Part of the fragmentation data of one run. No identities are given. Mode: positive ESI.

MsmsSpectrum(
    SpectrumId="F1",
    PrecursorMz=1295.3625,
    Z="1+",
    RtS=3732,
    data={1261.4099: 100.0, 1260.7634: 80.6, 429.1095: 39.9, 280.9915: 23.9, 503.1484: 18.3, 356.0831: 17.2, 355.1061: 16.3, 761.5192: 15.0, 431.0164: 13.5, 371.0646: 13.0, 578.2355: 12.6, 430.0091: 12.1, 830.4504: 10.8, 341.0545: 10.7, 907.4858: 9.2, 686.4194: 9.1, 1264.3347: 8.3, 835.8806: 8.2}
)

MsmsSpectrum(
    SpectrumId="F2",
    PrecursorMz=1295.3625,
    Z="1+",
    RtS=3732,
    data={1260.2490: 100.0, 1259.5892: 40.3, 355.1041: 19.8, 430.0791: 16.3, 429.1711: 9.6, 1244.4674: 9.3, 504.1561: 6.9, 698.7244: 6.8, 356.1554: 6.5, 369.2192: 6.4, 503.2203: 6.2, 280.9863: 6.2, 1171.7477: 5.8, 341.1290: 5.0, 725.3239: 4.3, 1263.4620: 4.2, 339.1023: 4.0, 1093.1063: 3.9}
)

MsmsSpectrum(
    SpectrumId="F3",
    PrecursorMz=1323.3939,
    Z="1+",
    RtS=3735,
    data={355.0932: 100.0, 429.1786: 97.5, 1261.2784: 71.6, 503.2098: 34.4, 505.1779: 30.5, 430.2400: 29.0, 370.1748: 26.3, 281.0399: 20.2, 1245.3812: 18.8, 342.0554: 18.6, 445.1588: 18.4, 357.1747: 15.7, 341.0721: 15.3, 447.1875: 13.8, 801.1259: 12.2, 1259.8865: 12.2, 343.0657: 11.4, 890.4606: 10.6}
)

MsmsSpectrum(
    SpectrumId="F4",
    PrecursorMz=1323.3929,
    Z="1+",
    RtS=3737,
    data={429.1109: 100.0, 1260.4275: 60.6, 504.0587: 45.3, 430.1495: 37.2, 355.1187: 37.0, 356.1119: 31.6, 446.2363: 29.0, 503.1460: 27.0, 445.1302: 26.8, 341.2243: 21.9, 371.1502: 17.6, 415.2580: 14.7, 633.5186: 13.9, 1244.1729: 11.7, 569.6897: 10.2, 267.8961: 10.0, 372.1082: 9.6, 325.1399: 9.1}
)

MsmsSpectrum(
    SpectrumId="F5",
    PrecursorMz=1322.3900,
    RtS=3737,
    data={429.1300: 100.0, 355.0322: 95.7, 503.2161: 71.5, 341.0800: 55.7, 1259.4004: 54.8, 281.0382: 51.9, 445.1091: 35.6, 371.1237: 32.0, 1258.1138: 22.9, 324.9695: 11.8, 326.8989: 11.2, 1013.8496: 8.1, 1261.9153: 7.8, 1262.8813: 7.1, 577.2522: 6.6, 1203.9774: 6.5, 519.1564: 6.4, 795.9355: 5.9}
)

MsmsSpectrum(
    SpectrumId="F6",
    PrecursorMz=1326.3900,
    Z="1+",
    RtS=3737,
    data={1263.4084: 100.0, 355.0897: 54.2, 503.1951: 36.4, 504.3189: 31.0, 283.0156: 28.9, 429.2980: 26.3, 372.1001: 24.7, 1247.5856: 19.3, 432.0821: 16.2, 433.1044: 14.8, 344.4252: 14.2, 374.0604: 14.1, 519.6935: 13.5, 1066.0590: 13.4, 1245.9143: 12.5, 430.2201: 12.2, 556.5618: 11.7, 356.4308: 11.1}
)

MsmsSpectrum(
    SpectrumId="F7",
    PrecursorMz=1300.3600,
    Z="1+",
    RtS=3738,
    data={1298.3364: 100.0, 1177.0988: 32.4, 946.5742: 32.2, 1016.3068: 31.8, 138.9546: 30.4, 1263.1261: 30.1, 872.7626: 29.9, 536.0519: 29.9, 277.8441: 29.3, 388.9640: 28.0, 1285.6503: 27.5, 496.6856: 26.2, 1191.4382: 25.0, 615.7596: 24.7, 339.4217: 23.0}
)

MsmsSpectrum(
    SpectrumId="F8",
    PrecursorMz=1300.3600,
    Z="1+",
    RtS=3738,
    data={1265.4595: 100.0, 1264.8013: 36.8}
)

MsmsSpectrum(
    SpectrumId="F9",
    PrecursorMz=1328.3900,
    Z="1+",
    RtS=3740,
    data={1265.4330: 100.0, 357.2668: 71.8, 1264.8094: 44.3, 430.2133: 38.2, 343.1259: 33.8, 432.1565: 29.8, 580.2374: 27.0, 504.2246: 25.6, 355.1450: 21.4, 448.2170: 21.4, 431.2097: 21.1, 447.1902: 17.7, 434.1724: 16.9, 1268.2283: 16.6, 356.2582: 16.3, 358.1606: 15.1, 505.2499: 13.3, 328.0385: 13.0}
)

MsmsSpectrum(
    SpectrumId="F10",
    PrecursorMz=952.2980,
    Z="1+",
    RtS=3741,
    data={903.2714: 100.0, 236.9933: 14.8, 902.5795: 12.6, 681.1908: 6.0, 607.1212: 3.2, 903.9137: 3.0, 311.0378: 2.5, 355.0417: 1.4, 371.1367: 1.4, 385.1985: 1.1}
)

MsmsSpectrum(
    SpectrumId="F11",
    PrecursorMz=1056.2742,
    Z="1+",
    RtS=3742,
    data={355.1099: 100.0, 371.0442: 93.1, 445.1309: 63.3, 446.1374: 56.7, 340.9923: 52.4, 429.0430: 51.4, 372.0853: 48.8, 356.1202: 47.2, 266.9562: 39.4, 430.1263: 37.1, 280.9887: 30.9, 342.0615: 18.2, 504.1566: 13.5, 282.0207: 12.6, 519.1554: 12.6, 251.0437: 11.4, 297.0932: 11.1, 520.1838: 10.2}
)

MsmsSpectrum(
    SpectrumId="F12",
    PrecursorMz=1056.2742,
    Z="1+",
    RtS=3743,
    data={355.0662: 100.0, 371.0665: 84.0, 445.0662: 70.8, 429.1161: 48.8, 341.0872: 47.2, 281.0262: 28.9, 266.9915: 22.8, 519.1970: 21.4, 325.0812: 10.8, 503.1650: 10.5, 250.9963: 7.3, 297.1767: 5.1, 415.0653: 4.3, 1038.3043: 3.5, 285.0444: 3.1, 372.1794: 3.1, 281.8230: 2.7, 339.1235: 2.5}
)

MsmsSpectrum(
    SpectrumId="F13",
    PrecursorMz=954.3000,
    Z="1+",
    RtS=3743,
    data={237.0791: 100.0, 238.0801: 26.1, 239.0757: 15.6, 311.1010: 6.0, 891.2922: 4.8, 608.0886: 4.6, 155.0350: 3.7, 465.0084: 3.7, 467.5234: 3.7, 251.7675: 3.6, 678.9168: 3.4, 488.5078: 3.4, 403.8542: 3.4, 247.0887: 3.3, 692.1364: 3.3, 471.9181: 3.2, 646.3766: 3.2, 289.7876: 3.1}
)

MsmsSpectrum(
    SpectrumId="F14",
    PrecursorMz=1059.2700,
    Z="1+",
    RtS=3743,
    data={355.0542: 100.0, 356.0671: 74.5, 372.0509: 59.3, 446.2268: 54.4, 445.2174: 47.6, 371.1514: 44.3, 447.0989: 41.7, 431.1131: 39.3, 373.1065: 39.1, 341.0111: 38.1, 281.1497: 36.0, 342.0327: 32.2, 357.1342: 30.2, 430.1992: 27.9, 448.1168: 27.7, 343.0635: 27.5, 266.9932: 25.1, 358.0999: 20.0}
)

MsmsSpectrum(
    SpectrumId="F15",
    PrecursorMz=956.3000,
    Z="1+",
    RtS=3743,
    data={237.0795: 100.0, 239.0759: 46.8, 238.0795: 39.5, 900.4610: 33.1, 844.3978: 19.3, 899.4515: 17.3, 223.0628: 15.3, 843.3964: 14.1, 454.9807: 6.2, 588.3825: 5.8, 145.9858: 5.6, 704.6566: 5.0, 224.1077: 4.8, 199.9362: 4.7, 221.8736: 4.5}
)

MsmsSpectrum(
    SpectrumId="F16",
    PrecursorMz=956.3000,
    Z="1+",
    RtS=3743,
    data={907.2863: 100.0, 906.1821: 7.5, 237.0781: 6.2, 239.1499: 4.9, 238.0069: 2.8, 240.1453: 2.4, 685.2997: 2.4, 900.5442: 2.1, 899.6962: 1.8, 609.3721: 1.6, 683.2434: 1.5, 313.1945: 1.5, 611.3997: 1.2, 312.1912: 1.0}
)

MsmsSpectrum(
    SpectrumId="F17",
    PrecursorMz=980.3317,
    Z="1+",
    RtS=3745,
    data={903.3448: 100.0, 355.1910: 35.3, 962.1371: 32.4, 723.5588: 26.0, 429.2696: 22.0, 845.2297: 17.0, 281.0842: 15.7, 503.1857: 14.6, 838.6771: 10.3, 325.2670: 9.1, 237.1714: 9.0, 389.4615: 7.1, 534.7136: 6.5, 660.5247: 6.5, 893.9478: 5.9, 823.7168: 5.8, 902.3402: 5.8, 812.0558: 5.5}
)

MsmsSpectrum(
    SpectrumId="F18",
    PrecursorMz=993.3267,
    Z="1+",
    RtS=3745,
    data={975.9084: 100.0, 869.2758: 41.2, 653.0634: 32.6, 554.5466: 27.6, 330.3461: 23.9, 796.3728: 22.7, 888.6038: 21.6, 642.0967: 20.6, 809.8496: 18.5, 815.8097: 18.1, 823.7059: 17.4, 893.8802: 17.4, 792.7666: 17.3, 802.5707: 17.2, 840.7515: 16.2, 861.7236: 15.2, 931.6193: 15.1, 831.7008: 14.7}
)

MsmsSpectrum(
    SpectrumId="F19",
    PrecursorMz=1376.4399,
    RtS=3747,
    data={1063.9105: 100.0, 1098.9673: 82.1, 1172.7727: 47.6, 1331.5011: 45.0}
)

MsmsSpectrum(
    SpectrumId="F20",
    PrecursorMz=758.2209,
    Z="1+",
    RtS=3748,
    data={299.0621: 100.0, 281.0515: 80.7, 359.0291: 75.1, 149.0450: 70.3, 184.0734: 57.6, 415.0372: 56.7, 341.0183: 48.9, 355.0703: 45.2, 221.0845: 42.5, 225.0431: 33.3, 344.9768: 22.7, 239.0951: 20.9, 285.0099: 16.0, 429.0893: 15.8, 167.0555: 15.2, 326.9659: 6.0, 475.0043: 5.8, 147.0657: 5.0}
)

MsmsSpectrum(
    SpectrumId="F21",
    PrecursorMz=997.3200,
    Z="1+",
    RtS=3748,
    data={835.8468: 100.0, 978.9788: 93.5, 813.9485: 81.4, 814.7913: 52.5, 776.6179: 39.8, 980.0188: 36.2, 835.2291: 32.2, 941.5156: 31.9, 721.0087: 28.1, 943.7288: 27.7, 940.6610: 24.9, 635.6118: 24.8, 962.8145: 24.0, 447.3774: 22.9, 896.7416: 22.8, 640.6085: 21.6, 545.2648: 20.7, 415.1881: 17.3}
)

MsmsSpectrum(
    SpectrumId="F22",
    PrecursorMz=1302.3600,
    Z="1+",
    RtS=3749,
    data={1297.8907: 100.0, 1158.6427: 69.2, 280.0622: 32.9, 1167.3136: 30.2, 1128.2950: 30.0, 478.5739: 28.2, 94.0821: 27.3, 417.1599: 27.1, 674.5386: 26.3, 815.5785: 25.8, 993.4858: 25.6, 288.0355: 25.0, 450.4099: 24.2, 374.1278: 23.7, 297.9026: 23.1, 133.0823: 21.9}
)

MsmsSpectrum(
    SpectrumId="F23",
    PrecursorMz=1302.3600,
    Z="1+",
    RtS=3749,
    data={1302.4038: 100.0, 1301.4729: 41.2}
)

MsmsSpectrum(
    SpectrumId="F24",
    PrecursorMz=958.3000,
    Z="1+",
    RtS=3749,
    data={237.0796: 100.0, 239.0759: 71.4, 238.0795: 65.2, 901.4637: 60.3, 902.4736: 32.9, 240.0740: 25.0, 241.0739: 18.1, 845.4002: 17.6, 840.2552: 14.2, 353.9908: 13.7, 106.8691: 13.7, 925.5286: 13.5, 845.7727: 13.2, 658.7143: 13.0, 414.1705: 12.9, 425.6634: 12.9, 539.3515: 12.8, 111.9358: 12.8}
)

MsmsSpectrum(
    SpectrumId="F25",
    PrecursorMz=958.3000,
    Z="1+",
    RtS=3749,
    data={909.2191: 100.0, 908.3838: 13.4, 901.5065: 8.3, 237.0392: 5.4, 239.0285: 4.8, 902.5864: 3.9, 238.0261: 3.8, 685.2616: 3.0, 907.2992: 2.3, 900.5430: 2.2, 687.2029: 1.7, 240.0285: 1.6, 684.4801: 1.5, 613.2159: 1.4, 612.1884: 1.1, 940.8839: 1.1}
)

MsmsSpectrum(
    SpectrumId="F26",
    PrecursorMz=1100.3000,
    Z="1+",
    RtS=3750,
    data={1081.8708: 100.0, 1040.6691: 77.5, 1082.9559: 48.8, 883.6522: 39.0, 459.4606: 36.6, 1037.0807: 35.4, 355.2772: 32.6, 861.4327: 32.2, 1028.9525: 31.8, 1056.2418: 31.8, 429.1194: 31.0, 1083.5994: 29.8, 794.7223: 26.8, 487.4711: 26.5, 493.4445: 24.6, 639.2556: 23.2, 1065.1814: 23.1, 925.5448: 23.1}
)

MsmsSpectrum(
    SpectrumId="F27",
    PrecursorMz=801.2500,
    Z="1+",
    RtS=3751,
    data={183.9733: 100.0, 660.7137: 99.2, 659.6862: 91.7, 782.7653: 17.4, 757.6016: 16.1, 184.9506: 13.6, 742.6453: 13.4, 741.6937: 12.4, 638.7178: 11.7, 783.7764: 10.6, 792.3204: 4.0, 431.1180: 3.9, 766.1974: 3.7, 717.9657: 3.0, 527.4948: 2.1, 743.9926: 2.0, 186.1207: 1.9, 658.2266: 1.9}
)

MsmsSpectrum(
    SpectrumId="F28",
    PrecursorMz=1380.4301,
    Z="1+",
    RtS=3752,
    data={1272.1770: 100.0, 1320.3513: 69.7, 869.7655: 65.4, 805.7469: 25.6, 1336.5822: 20.1}
)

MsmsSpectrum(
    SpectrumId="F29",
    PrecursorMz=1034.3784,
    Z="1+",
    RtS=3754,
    data={1016.1304: 100.0, 888.8149: 51.8, 974.8868: 47.0, 1016.8591: 37.5, 1023.2288: 34.7, 953.6293: 31.4, 778.7927: 28.1, 816.4688: 26.3, 916.9255: 20.7, 729.7150: 19.5, 811.8167: 19.1, 989.7769: 18.5, 973.5679: 17.0, 379.3402: 16.9, 808.8153: 16.9, 498.1777: 16.8, 751.8586: 16.6, 742.6902: 15.9}
)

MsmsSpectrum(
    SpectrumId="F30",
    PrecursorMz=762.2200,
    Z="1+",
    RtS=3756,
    data={184.0731: 100.0, 149.0448: 24.6, 301.0589: 17.2, 299.0614: 15.8, 361.0259: 14.5, 283.0482: 14.1, 281.0511: 11.3, 300.0622: 10.5, 221.0841: 9.7, 343.0154: 9.6, 417.0349: 8.8, 357.0674: 8.2, 225.0427: 8.0, 151.0415: 7.8, 282.0520: 6.8, 359.0305: 6.6, 362.0274: 6.5, 360.0282: 6.5}
)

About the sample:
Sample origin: Mus musculus
Mass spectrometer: LTQ Orbitrap Velos
Preparation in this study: MPLEx chloroform/methanol extraction of homogenized lung; lipid (organic) phase analyzed by LC-MS/MS on LTQ Orbitrap Velos, positive mode.
Time: 7 days
Material: lung
Method: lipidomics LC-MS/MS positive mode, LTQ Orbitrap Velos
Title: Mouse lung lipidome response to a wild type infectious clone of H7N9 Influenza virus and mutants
